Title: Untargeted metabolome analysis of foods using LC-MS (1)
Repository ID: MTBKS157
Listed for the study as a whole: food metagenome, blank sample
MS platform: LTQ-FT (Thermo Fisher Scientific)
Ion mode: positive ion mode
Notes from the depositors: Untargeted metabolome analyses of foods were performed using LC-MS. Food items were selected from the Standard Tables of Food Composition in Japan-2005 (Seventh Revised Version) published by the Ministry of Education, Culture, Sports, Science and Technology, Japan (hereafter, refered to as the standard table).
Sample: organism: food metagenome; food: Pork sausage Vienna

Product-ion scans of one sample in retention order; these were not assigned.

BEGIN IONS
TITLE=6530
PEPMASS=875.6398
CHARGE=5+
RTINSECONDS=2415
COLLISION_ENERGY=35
589.388 10
749.983 36
767.883 12
785.748 19
791.309 14
816.218 17
832.090 84
846.597 12
850.458 66
853.526 16
857.041 33
864.361 10
865.227 29
897.122 49
914.967 87
947.703 100
975.739 17
980.017 92
1007.692 24
1011.822 43
1025.463 15
1040.773 24
END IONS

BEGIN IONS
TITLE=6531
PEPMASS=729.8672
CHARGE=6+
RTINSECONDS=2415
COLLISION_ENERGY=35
695.290 34
708.691 63
714.342 30
717.221 79
718.147 29
758.374 30
767.652 17
784.192 29
785.628 24
806.200 12
809.805 35
817.898 17
832.151 100
832.992 19
835.475 9
850.188 10
868.541 30
869.260 34
1845.535 12
1901.162 20
1906.451 9
1995.156 18
END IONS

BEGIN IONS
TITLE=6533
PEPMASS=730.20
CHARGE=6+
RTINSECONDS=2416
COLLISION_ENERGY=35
695.370 25
705.812 9
708.735 100
714.230 46
717.109 78
718.093 37
719.282 10
750.015 25
755.112 9
758.389 20
767.899 16
784.207 29
785.626 33
806.589 11
809.739 27
817.988 17
832.183 97
843.356 9
850.158 31
868.832 77
1886.240 13
1987.369 13
END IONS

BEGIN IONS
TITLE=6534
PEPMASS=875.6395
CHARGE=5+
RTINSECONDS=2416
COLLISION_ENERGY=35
750.165 28
767.738 12
785.297 18
806.172 25
816.465 16
817.722 17
832.050 57
846.846 28
850.148 60
865.344 28
897.197 53
914.888 76
947.698 100
979.675 46
980.316 39
1007.734 15
1011.667 31
1012.345 23
1040.637 12
1866.017 46
1984.174 12
1987.056 50
END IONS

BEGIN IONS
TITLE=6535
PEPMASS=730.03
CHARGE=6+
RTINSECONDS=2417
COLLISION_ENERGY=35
665.796 15
695.314 41
708.709 64
714.191 29
717.193 71
718.262 12
749.935 24
755.128 20
758.390 17
767.680 34
784.111 23
785.641 19
806.161 19
809.765 31
817.824 19
832.029 100
832.826 23
850.212 16
868.276 14
868.910 61
1908.122 36
1987.242 11
END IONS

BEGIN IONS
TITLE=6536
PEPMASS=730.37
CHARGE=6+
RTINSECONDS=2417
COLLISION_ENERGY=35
695.549 32
705.730 12
708.750 68
711.314 6
714.273 32
717.309 86
718.264 11
721.290 6
750.146 13
755.155 15
758.388 15
767.836 23
780.499 14
784.249 27
785.417 21
809.804 32
817.743 21
832.146 100
850.164 30
868.137 7
868.832 60
1916.426 22
END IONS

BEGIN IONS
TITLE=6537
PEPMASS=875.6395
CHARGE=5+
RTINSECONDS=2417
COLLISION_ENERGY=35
750.112 30
767.510 16
785.540 10
806.346 11
816.569 16
832.173 57
832.978 16
847.245 11
850.413 60
857.039 31
865.435 29
897.235 39
898.071 12
915.020 84
947.789 100
948.783 12
980.057 91
980.892 24
1007.910 25
1012.206 60
1040.935 31
1062.538 12
END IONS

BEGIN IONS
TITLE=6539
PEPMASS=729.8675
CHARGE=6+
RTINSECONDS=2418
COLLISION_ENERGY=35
666.121 9
695.195 24
708.563 60
714.256 43
717.117 87
717.962 16
749.974 25
755.198 13
758.292 20
767.834 24
780.432 12
784.213 22
785.460 20
806.183 13
809.661 23
817.671 33
831.989 100
832.833 11
850.152 11
868.586 39
869.252 14
1882.088 28
END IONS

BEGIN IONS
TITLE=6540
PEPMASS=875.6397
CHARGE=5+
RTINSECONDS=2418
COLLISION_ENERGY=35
749.897 20
750.646 18
816.647 18
817.961 24
832.041 49
832.720 25
846.782 23
850.339 78
857.133 20
864.878 28
897.224 58
897.886 15
914.997 69
947.621 69
948.290 35
980.238 100
1007.908 17
1012.213 34
1041.030 32
1935.038 28
1955.702 17
1984.593 13
END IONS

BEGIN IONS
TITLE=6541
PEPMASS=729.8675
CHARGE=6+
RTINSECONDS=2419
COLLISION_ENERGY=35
695.403 39
708.724 66
709.823 8
714.278 24
717.254 59
718.099 21
721.293 8
750.107 15
755.177 12
758.384 10
767.767 12
784.353 37
785.652 22
806.492 11
809.942 26
817.852 21
832.354 100
846.694 8
850.192 21
869.026 51
1955.678 21
1992.130 55
END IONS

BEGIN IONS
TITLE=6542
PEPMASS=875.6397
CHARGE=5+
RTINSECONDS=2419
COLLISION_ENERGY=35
750.014 22
785.767 22
806.328 18
816.576 13
817.787 25
832.232 56
850.529 83
857.156 23
864.926 18
865.773 18
897.315 59
915.104 83
947.927 100
979.698 42
980.573 66
1007.617 19
1012.138 42
1012.951 14
1040.539 17
1062.620 19
1880.458 16
1966.470 24
END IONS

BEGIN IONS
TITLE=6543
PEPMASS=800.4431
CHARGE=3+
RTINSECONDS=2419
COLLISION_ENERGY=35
389.133 12
621.096 10
671.982 9
751.953 14
788.781 16
900.573 9
940.759 15
941.506 11
948.845 9
949.675 17
997.313 48
1006.393 61
1024.576 15
1070.277 100
1071.071 24
1127.505 43
1384.610 12
1385.623 10
1938.351 14
1940.262 17
1954.290 14
1991.901 37
END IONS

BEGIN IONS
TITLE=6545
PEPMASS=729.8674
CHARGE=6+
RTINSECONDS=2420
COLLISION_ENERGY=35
695.281 37
708.651 53
714.151 29
717.083 61
718.032 20
749.995 24
755.062 15
758.351 16
767.773 32
784.174 40
785.471 20
806.254 13
809.676 16
817.782 17
827.934 8
831.977 100
850.347 18
868.587 70
869.362 13
1884.396 9
1971.144 68
1983.681 42
END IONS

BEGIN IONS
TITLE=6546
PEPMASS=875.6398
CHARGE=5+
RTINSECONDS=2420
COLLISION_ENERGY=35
750.245 23
767.644 14
806.234 13
816.289 17
817.624 11
832.336 92
846.854 21
850.253 56
857.189 19
865.345 12
897.181 35
914.917 55
915.604 28
947.682 100
948.496 27
980.063 97
980.880 13
1007.550 11
1011.632 11
1012.558 41
1041.006 13
1973.257 21
END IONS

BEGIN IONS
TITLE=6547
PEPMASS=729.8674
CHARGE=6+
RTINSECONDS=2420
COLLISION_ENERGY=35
695.358 40
705.880 8
708.807 70
709.867 6
714.327 35
717.289 77
718.234 12
750.102 26
755.294 9
758.372 23
767.888 16
784.135 16
785.341 30
806.320 17
809.792 24
817.990 16
832.174 100
832.992 11
850.341 28
868.217 15
868.989 64
1855.459 6
END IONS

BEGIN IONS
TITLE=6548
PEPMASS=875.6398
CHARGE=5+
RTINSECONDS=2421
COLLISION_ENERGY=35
750.215 28
767.767 14
806.539 22
832.188 56
832.898 18
846.901 20
850.518 68
857.330 19
865.555 35
897.443 57
914.836 45
915.513 36
947.501 56
948.185 86
980.174 100
1007.336 13
1012.089 43
1040.864 25
1062.568 17
1903.133 14
1981.776 29
1984.188 14
END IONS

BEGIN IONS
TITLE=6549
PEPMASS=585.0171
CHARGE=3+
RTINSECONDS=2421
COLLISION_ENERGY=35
197.066 1
482.551 2
520.025 15
521.628 2
552.349 73
553.435 1
567.628 2
595.477 2
617.301 4
620.574 1
672.846 2
681.196 6
682.033 2
730.791 2
770.145 1
779.273 100
780.157 23
828.323 3
END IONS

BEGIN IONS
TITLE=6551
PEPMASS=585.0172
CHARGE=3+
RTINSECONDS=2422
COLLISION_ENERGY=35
197.075 2
519.872 12
521.362 2
552.286 61
567.362 2
568.111 1
595.531 1
617.133 4
620.440 1
672.550 2
681.130 6
730.621 3
779.324 100
827.679 2
END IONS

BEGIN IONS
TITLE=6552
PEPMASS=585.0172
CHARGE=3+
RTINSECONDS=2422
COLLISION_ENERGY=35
197.079 3
482.440 2
519.988 25
521.366 1
546.492 1
552.395 92
553.619 2
560.770 1
567.797 3
617.110 6
636.817 2
645.613 1
672.519 1
681.300 11
730.486 2
731.247 2
770.325 1
779.015 68
779.701 100
780.764 3
781.790 1
827.770 3
END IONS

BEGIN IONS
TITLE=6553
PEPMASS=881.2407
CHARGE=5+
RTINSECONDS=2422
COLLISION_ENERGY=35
757.099 21
774.861 19
792.780 12
811.933 20
815.383 10
834.918 10
839.268 61
855.959 49
858.859 10
862.802 15
871.303 17
904.169 75
921.990 57
945.521 10
954.824 100
987.104 79
1014.665 9
1019.172 54
1043.812 9
1047.548 13
1907.556 12
1970.485 10
END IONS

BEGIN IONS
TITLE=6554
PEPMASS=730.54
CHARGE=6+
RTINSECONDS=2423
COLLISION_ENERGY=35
695.427 42
708.808 100
714.267 33
717.228 67
718.150 15
750.289 19
755.369 22
758.395 22
767.814 9
780.547 18
784.285 37
785.497 22
806.514 16
809.936 31
818.076 23
831.997 84
832.733 32
846.720 12
850.333 35
868.296 24
869.029 49
1988.128 14
END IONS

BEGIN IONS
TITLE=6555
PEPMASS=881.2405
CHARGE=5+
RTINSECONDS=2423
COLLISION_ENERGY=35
756.784 13
757.492 12
774.750 10
792.554 14
811.825 15
839.229 57
852.698 10
855.866 34
856.589 10
862.895 19
870.994 14
904.245 46
922.014 70
945.424 9
954.842 100
987.130 62
1014.689 12
1018.960 23
1047.691 18
1069.404 9
1912.932 15
1954.363 8
END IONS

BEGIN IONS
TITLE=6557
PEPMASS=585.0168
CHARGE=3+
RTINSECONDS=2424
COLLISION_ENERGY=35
196.973 2
519.930 10
546.542 1
552.308 54
567.703 2
617.203 2
671.885 1
681.215 5
730.697 4
779.306 100
781.180 1
827.926 3
END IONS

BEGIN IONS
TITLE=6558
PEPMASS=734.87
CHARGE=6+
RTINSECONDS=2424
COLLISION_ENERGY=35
700.976 22
710.327 18
713.441 76
718.967 18
721.277 13
721.888 76
722.657 14
723.690 8
755.242 9
756.924 17
764.058 8
774.763 16
789.859 22
792.626 14
811.705 11
815.476 12
824.867 16
838.435 14
839.085 100
855.663 17
875.885 68
1986.676 28
END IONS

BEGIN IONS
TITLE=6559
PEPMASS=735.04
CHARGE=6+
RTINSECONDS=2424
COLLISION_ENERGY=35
701.026 45
713.430 100
718.753 31
721.900 71
723.135 15
755.124 11
756.869 16
757.692 11
764.101 14
774.742 24
789.790 35
792.651 19
812.058 12
815.504 29
824.958 23
839.096 85
855.855 25
856.523 23
867.985 11
875.841 72
1997.342 14
1999.799 58
END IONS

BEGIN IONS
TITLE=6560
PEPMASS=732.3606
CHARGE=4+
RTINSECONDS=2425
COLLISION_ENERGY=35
675.447 10
696.112 11
700.416 100
701.158 7
704.659 6
708.543 12
709.271 6
713.307 63
719.239 71
720.266 6
723.635 30
780.276 31
780.940 10
823.570 44
835.354 6
866.202 32
904.474 17
933.439 11
939.217 6
1012.409 9
1959.452 18
1961.437 8
END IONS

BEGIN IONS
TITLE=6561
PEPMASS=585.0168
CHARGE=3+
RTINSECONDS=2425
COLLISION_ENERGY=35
197.013 3
519.856 22
520.744 2
521.389 2
552.359 83
560.921 2
567.542 5
617.122 3
636.574 2
658.708 2
672.576 2
673.613 3
680.957 8
681.784 2
727.551 3
730.733 3
771.481 2
779.042 100
779.769 79
782.211 2
827.690 3
828.951 3
END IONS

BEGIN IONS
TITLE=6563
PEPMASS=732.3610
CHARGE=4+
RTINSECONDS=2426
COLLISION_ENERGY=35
649.804 9
675.389 14
695.975 15
700.386 83
708.846 22
713.185 98
719.296 100
723.558 37
780.409 55
787.518 7
823.460 53
860.201 8
866.093 41
904.359 16
933.542 18
1012.291 8
1930.618 11
1944.778 15
1962.167 8
1968.706 22
1982.640 7
1996.069 6
END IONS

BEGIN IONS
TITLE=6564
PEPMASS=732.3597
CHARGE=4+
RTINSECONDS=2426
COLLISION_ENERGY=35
675.298 8
678.626 6
695.961 7
700.457 100
704.307 6
708.786 23
711.174 10
713.236 72
714.193 10
719.460 78
720.790 11
723.648 77
774.550 7
780.081 11
780.861 29
823.539 57
866.218 51
904.404 19
933.639 23
1012.279 6
1964.698 16
1993.022 8
END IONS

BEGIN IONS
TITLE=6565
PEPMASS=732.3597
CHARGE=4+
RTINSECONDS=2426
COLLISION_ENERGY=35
675.214 13
695.826 12
700.347 88
701.640 7
708.610 27
713.091 76
714.164 10
719.164 100
720.452 7
723.520 18
780.312 46
823.404 81
835.492 9
859.868 8
866.001 54
904.454 18
933.359 19
938.874 8
1012.259 7
1951.809 10
1969.711 8
1973.133 13
END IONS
